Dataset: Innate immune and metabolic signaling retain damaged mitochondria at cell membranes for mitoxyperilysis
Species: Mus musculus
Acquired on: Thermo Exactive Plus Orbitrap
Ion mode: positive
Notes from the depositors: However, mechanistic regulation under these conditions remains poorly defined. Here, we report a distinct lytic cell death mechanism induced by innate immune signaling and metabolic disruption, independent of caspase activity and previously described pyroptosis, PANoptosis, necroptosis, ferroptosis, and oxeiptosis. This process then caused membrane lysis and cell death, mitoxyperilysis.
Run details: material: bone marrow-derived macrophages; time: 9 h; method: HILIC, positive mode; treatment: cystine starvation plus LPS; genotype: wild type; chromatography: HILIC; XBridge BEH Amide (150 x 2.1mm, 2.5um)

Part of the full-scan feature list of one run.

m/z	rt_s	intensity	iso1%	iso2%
600.987	1085	5.3e5	-	-
764.990	1085	5.0e5	-	-
281.993	1085	4.6e5	-	-
363.996	1085	4.2e5	-	-
682.988	1085	3.9e5	-	-
660.023	1085	3.8e5	-	-
348.069	1085	3.8e5	-	-
610.003	1085	3.5e5	-	-
445.998	1085	3.4e5	-	-
456.025	1085	3.3e5	-	-
847.060	1085	3.2e5	-	-
846.993	1085	3.0e5	-	-
692.005	1085	2.8e5	-	-
347.024	1085	2.7e5	-	-
749.487	1085	2.6e5	-	-
181.162	1085	2.0e5	-	-
274.989	1087	2.2e6	-	-
842.974	1087	1.7e6	20	-
296.971	1087	1.6e6	-	-
519.051	1087	1.4e6	-	-
720.472	1087	1.4e6	-	-
370.051	1087	1.1e6	-	-
169.058	1087	1.1e6	-	-
393.017	1087	1.0e6	-	-
392.033	1087	9.9e5	-	-
460.977	1087	9.6e5	-	-
414.999	1087	8.7e5	-	-
542.981	1087	8.0e5	-	-
273.043	1087	7.2e5	-	-
253.007	1087	6.9e5	-	-
178.008	1087	6.8e5	-	-
414.015	1087	6.2e5	-	-
884.478	1087	5.7e5	54	-
147.076	1087	4.9e5	-	-
130.050	1087	4.4e5	-	-
518.984	1087	4.1e5	-	-
548.959	1087	4.0e5	-	-
390.988	1087	3.9e5	-	-
578.021	1087	3.6e5	-	-
369.006	1087	2.7e5	-	-
604.473	1087	1.8e5	-	-
638.470	1089	2.5e6	-	-
801.973	1089	2.4e6	15	-
555.924	1089	2.2e6	-	-
656.947	1089	2.1e6	-	-
284.888	1089	2.0e6	-	-
719.929	1089	1.8e6	-	-
388.873	1089	1.8e6	-	-
355.045	1089	1.7e6	-	-
262.906	1089	1.6e6	-	-
473.921	1089	1.5e6	-	-
470.876	1089	1.4e6	-	-
637.926	1089	1.4e6	-	-
552.879	1089	1.3e6	-	-
761.473	1089	1.3e6	-	-
306.870	1089	1.2e6	-	-
883.976	1089	1.2e6	25	-
667.935	1089	1.2e6	-	-
124.937	1089	1.2e6	-	-
626.933	1089	1.2e6	-	-
801.931	1089	1.1e6	-	-
716.883	1089	1.1e6	-	-
634.881	1089	1.1e6	-	-
378.974	1089	9.9e5	-	-
802.475	1089	9.7e5	-	-
883.934	1089	7.9e5	-	-
820.868	1089	7.5e5	-	-
720.431	1089	7.1e5	-	-
556.425	1089	5.8e5	-	-
802.433	1089	5.3e5	-	-
638.428	1089	4.9e5	-	-
798.886	1089	4.8e5	-	-
515.425	1089	4.7e5	-	-
679.429	1089	4.7e5	-	-
166.934	1089	4.5e5	-	-
645.473	1089	4.5e5	-	-
738.949	1089	4.2e5	-	-
630.960	1089	3.7e5	-	-
626.893	1089	3.6e5	-	-
843.433	1089	3.5e5	-	-
668.437	1089	3.5e5	-	-
306.953	1089	3.5e5	-	-
627.435	1089	3.4e5	-	-
598.989	1089	3.3e5	-	-
507.957	1089	2.7e5	-	-
473.963	1091	2.1e6	-	-
679.470	1091	1.7e6	50	-
210.017	1091	8.5e5	-	-
474.465	1091	5.2e5	-	-
589.960	1091	4.2e5	-	-
574.860	1091	2.8e5	-	-
749.895	1091	2.5e5	-	-
537.434	1091	2.2e5	-	-
204.922	1091	2.0e5	-	-
578.476	1093	1.4e6	-	-
619.477	1093	1.1e6	-	-
660.479	1093	9.9e5	-	-
291.954	1093	7.6e5	-	-
701.479	1093	7.5e5	-	-
742.482	1093	7.2e5	-	-
783.524	1093	7.2e5	-	-
274.187	1093	7.1e5	-	-
723.949	1093	6.6e5	-	-
373.956	1093	6.3e5	-	-
783.482	1093	5.8e5	-	-
805.951	1093	5.7e5	-	-
619.964	1093	5.2e5	-	-
761.431	1093	4.7e5	-	-
578.978	1093	4.4e5	-	-
269.971	1093	4.2e5	-	-
824.484	1093	4.1e5	-	-
455.960	1093	4.0e5	-	-
296.168	1093	4.0e5	-	-
824.526	1093	4.0e5	62	-
865.484	1093	3.9e5	-	-
359.040	1093	3.7e5	-	-
701.522	1093	3.6e5	-	-
477.942	1093	3.6e5	-	-
105.021	1093	3.3e5	-	-
701.981	1093	3.1e5	-	-
336.901	1093	2.1e5	-	-
168.099	1096	2.4e6	-	-
806.035	1096	2.3e6	18	-
232.016	1096	2.1e6	-	-
146.117	1096	1.8e6	-	-
888.037	1096	1.3e6	34	-
537.476	1096	1.2e6	-	-
106.050	1096	1.1e6	-	-
250.102	1096	8.4e5	-	-
496.474	1096	4.7e5	-	-
537.963	1096	4.3e5	-	-
108.073	1096	2.8e5	-	-
62.982	1096	2.7e5	-	-
279.055	1098	1.3e6	-	-
752.041	1098	7.4e5	-	-
865.526	1098	5.2e5	60	-
742.523	1098	5.2e5	-	-
465.043	1098	5.1e5	-	-
423.033	1098	3.8e5	-	-
146.980	1098	2.1e5	-	-
670.040	1100	2.2e6	-	-
588.038	1100	2.2e6	-	-
342.029	1100	2.0e6	-	-
506.035	1100	1.7e6	-	-
627.474	1100	1.1e6	-	-
177.024	1100	1.1e6	-	-
166.916	1100	9.8e5	-	-
301.037	1100	9.7e5	-	-
668.476	1100	9.4e5	-	-
708.933	1100	9.1e5	-	-
544.930	1100	8.8e5	-	-
257.074	1100	8.4e5	-	-
749.934	1100	7.3e5	-	-
284.879	1100	6.5e5	-	-
306.860	1100	6.4e5	-	-
470.866	1100	5.5e5	-	-
649.948	1100	2.0e5	-	-
708.975	1102	2.5e6	46	-
749.975	1102	2.0e6	-	-
790.977	1102	1.5e6	58	-
586.473	1102	1.4e6	-	-
585.930	1102	1.1e6	-	-
831.979	1102	9.2e5	-	-
750.477	1102	7.1e5	-	-
160.133	1102	6.6e5	-	-
385.017	1102	5.4e5	-	-
363.035	1102	5.4e5	-	-
586.433	1102	3.5e5	-	-
257.012	1102	3.1e5	-	-
83.060	1102	3.0e5	-	-
341.029	1105	6.0e5	-	-
182.115	1105	4.4e5	-	-
268.952	1105	3.3e5	-	-
89.060	1107	2.5e6	-	-
237.996	1107	2.4e6	-	-
463.976	1107	1.6e6	-	-
466.075	1107	1.5e6	-	-
136.048	1107	1.4e6	-	-
216.014	1107	1.3e6	-	-
571.494	1107	1.1e6	-	-
612.494	1107	8.7e5	-	-
381.973	1107	5.7e5	-	-
176.103	1107	5.6e5	-	-
587.038	1107	4.7e5	-	-
259.027	1107	2.6e5	-	-
283.069	1107	2.4e5	-	-
145.122	1107	2.0e5	-	-
198.085	1109	2.3e6	-	-
548.078	1109	1.7e6	-	-
302.069	1109	1.6e6	-	-
630.080	1109	1.5e6	16	-
712.082	1109	7.7e5	-	-
794.085	1109	5.4e5	-	-
505.036	1109	3.9e5	-	-
159.076	1109	3.8e5	-	-
754.005	1109	2.7e5	-	-
455.227	1109	2.7e5	-	-
114.066	1109	2.0e5	-	-
430.010	1111	2.4e6	12	-
386.046	1111	2.3e6	-	-
615.997	1111	1.6e6	-	-
533.995	1111	1.1e6	-	-
606.503	1111	8.6e5	-	-
770.507	1111	8.1e5	-	-
688.505	1111	7.5e5	-	-
268.883	1111	7.2e5	-	-
565.502	1111	5.9e5	-	-
811.509	1111	4.9e5	54	-
594.015	1111	4.8e5	-	-
730.007	1111	3.2e5	-	-
795.508	1111	2.4e5	-	-
90.639	1111	2.4e5	-	-
337.988	1111	2.3e5	-	-
512.013	1114	1.6e6	-	-
364.064	1114	1.5e6	-	-
697.999	1114	9.4e5	-	-
647.504	1114	9.3e5	39	-
780.001	1114	7.6e5	-	-
862.004	1114	6.9e5	-	-
618.155	1114	5.3e5	-	-
639.013	1114	3.6e5	-	-
852.509	1114	3.4e5	-	-
524.501	1114	3.3e5	-	-
689.006	1114	2.6e5	-	-
290.144	1116	9.1e5	-	-
372.147	1116	8.4e5	-	-
454.150	1116	8.0e5	-	-
246.180	1116	7.9e5	-	-
234.045	1116	6.6e5	-	-
536.154	1116	5.3e5	-	-
268.162	1116	4.4e5	-	-
700.157	1116	4.3e5	-	-
607.005	1116	3.0e5	-	-
713.004	1116	2.5e5	-	-
562.056	1116	2.2e5	-	-
124.087	1118	7.6e5	-	-
358.960	1118	2.2e5	-	-
279.957	1118	2.2e5	-	-
285.055	1120	1.1e6	-	-
688.966	1120	7.7e5	30	-
326.982	1120	7.4e5	-	-
626.484	1120	3.6e5	-	-
818.996	1120	2.9e5	-	-
244.078	1120	2.7e5	-	-
584.999	1120	2.4e5	-	-
60.045	1123	1.7e6	-	-
305.000	1123	9.2e5	-	-
885.020	1123	9.2e5	-	-
408.984	1123	6.0e5	-	-
283.018	1123	5.1e5	-	-
596.474	1123	4.8e5	-	-
595.016	1123	3.9e5	-	-
530.981	1123	3.6e5	-	-
877.009	1123	3.6e5	-	-
490.988	1123	3.1e5	-	-
110.020	1123	2.9e5	-	-
525.965	1123	2.7e5	-	-
90.639	1123	2.4e5	-	-
447.107	1123	2.4e5	-	-
76.479	1123	2.1e5	-	-
680.515	1123	2.0e5	-	-
82.026	1123	1.9e5	-	-
284.971	1125	8.6e5	-	-
513.014	1125	5.1e5	-	-
836.007	1125	4.4e5	-	-
448.977	1125	4.2e5	-	-
871.990	1125	3.8e5	-	-
202.969	1125	3.1e5	-	-
84.123	1125	2.9e5	-	-
529.022	1125	2.6e5	-	-
790.489	1125	2.5e5	-	-
426.217	1125	2.2e5	-	-
677.974	1127	5.8e5	-	-
738.966	1127	2.4e5	-	-
762.516	1127	2.3e5	-	-
432.766	1127	2.0e5	-	-
269.044	1130	3.5e5	-	-
366.974	1130	3.3e5	-	-
186.927	1130	3.2e5	-	-
76.479	1130	2.3e5	-	-
556.007	1130	2.0e5	-	-
343.160	1132	5.5e5	-	-
330.102	1132	3.9e5	-	-
574.962	1132	2.6e5	-	-
654.956	1132	2.4e5	-	-
433.239	1132	2.1e5	-	-
365.016	1132	2.0e5	-	-
469.127	1134	2.3e6	18	-
551.130	1134	1.4e6	20	-
633.132	1134	1.2e6	23	-
387.124	1134	1.1e6	25	-
365.142	1134	1.0e6	-	-
715.135	1134	8.7e5	29	-
789.988	1134	6.1e5	-	-
748.001	1134	3.5e5	-	-
637.475	1134	2.9e5	-	-
678.475	1134	2.9e5	-	-
797.137	1134	2.8e5	-	-
216.084	1134	2.8e5	-	-
280.953	1134	2.7e5	-	-
576.111	1134	2.4e5	-	-
123.003	1134	2.1e5	-	-
515.313	1134	1.9e5	-	-
595.973	1136	8.9e5	-	-
269.115	1136	6.8e5	-	-
638.971	1136	4.1e5	-	-
759.976	1136	4.1e5	-	-
597.511	1136	2.9e5	-	-
656.964	1136	2.9e5	-	-
800.978	1136	2.7e5	-	-
417.979	1136	2.3e5	-	-
443.962	1136	1.8e5	-	-
884.519	1139	1.8e6	18	-
584.982	1139	1.7e6	17	-
679.512	1139	1.3e6	-	-
707.985	1139	8.6e5	47	-
666.984	1139	7.9e5	-	-
268.883	1139	7.3e5	-	-
412.105	1139	5.1e5	-	-
830.990	1139	5.0e5	66	-
269.045	1139	3.9e5	-	-
749.487	1139	3.6e5	68	-
502.979	1139	3.2e5	-	-
703.975	1139	3.0e5	-	-
691.492	1139	3.0e5	-	-
494.109	1139	2.5e5	-	-
658.114	1139	2.5e5	-	-
575.009	1139	2.3e5	-	-
720.973	1139	2.1e5	-	-
105.004	1139	2.0e5	-	-
526.962	1139	1.9e5	-	-
433.243	1139	1.9e5	-	-
104.107	1141	1.9e6	4	-
543.981	1141	1.2e6	38	-
636.973	1141	7.0e5	-	-
795.007	1141	4.1e5	-	-
803.518	1141	3.1e5	-	-
713.004	1141	2.9e5	-	-
90.639	1141	2.6e5	-	-
271.204	1141	2.3e5	-	-
790.991	1141	2.2e5	-	-
732.494	1141	2.1e5	-	-
188.999	1143	1.6e6	-	-
625.982	1143	9.1e5	47	-
585.483	1143	5.2e5	55	-
554.971	1143	4.8e5	-	-
872.492	1143	2.7e5	-	-
748.986	1146	6.4e5	-	-
276.166	1146	4.3e5	-	-
830.004	1146	3.6e5	-	-
667.486	1146	3.2e5	-	-
854.996	1146	2.8e5	80	-
308.121	1146	2.5e5	-	-
236.003	1146	2.1e5	-	-
611.024	1146	2.1e5	-	-
630.961	1146	2.0e5	-	-
351.173	1146	1.9e5	-	-
400.008	1146	1.9e5	-	-
402.132	1148	4.5e5	-	-
743.083	1148	2.8e5	111	-
484.136	1148	2.8e5	-	-
528.052	1148	2.0e5	-	-
298.148	1148	1.9e5	-	-
124.087	1150	1.4e6	-	-
632.001	1150	4.4e5	-	-
750.410	1150	4.0e5	143	-
718.976	1150	3.7e5	53	-
878.009	1150	3.5e5	-	-
708.987	1150	2.8e5	-	-
472.996	1150	2.2e5	-	-
720.999	1150	2.1e5	-	-
331.110	1152	1.1e6	-	-
353.092	1152	6.2e5	-	-
435.095	1152	5.9e5	-	-
200.005	1152	5.3e5	-	-
550.000	1152	4.1e5	-	-
286.089	1152	3.9e5	-	-
796.006	1152	2.9e5	-	-
599.101	1152	2.6e5	-	-
457.077	1152	2.3e5	-	-
318.005	1152	2.2e5	-	-
818.961	1152	2.1e5	-	-
385.993	1155	6.4e5	-	-
309.128	1155	3.1e5	-	-
146.019	1157	1.2e6	-	-
221.987	1157	1.1e6	-	-
303.990	1157	6.6e5	-	-
566.454	1157	4.8e5	-	-
714.004	1157	4.3e5	-	-
178.024	1157	3.5e5	-	-
228.983	1157	3.5e5	-	-
156.042	1157	2.5e5	-	-
354.008	1157	2.2e5	-	-
863.993	1159	2.2e6	21	-
142.026	1159	1.8e6	-	-
730.501	1159	1.7e6	-	-
853.504	1159	8.6e5	-	-
689.457	1159	4.9e5	-	-
525.454	1159	4.4e5	-	-
268.950	1159	3.7e5	-	-
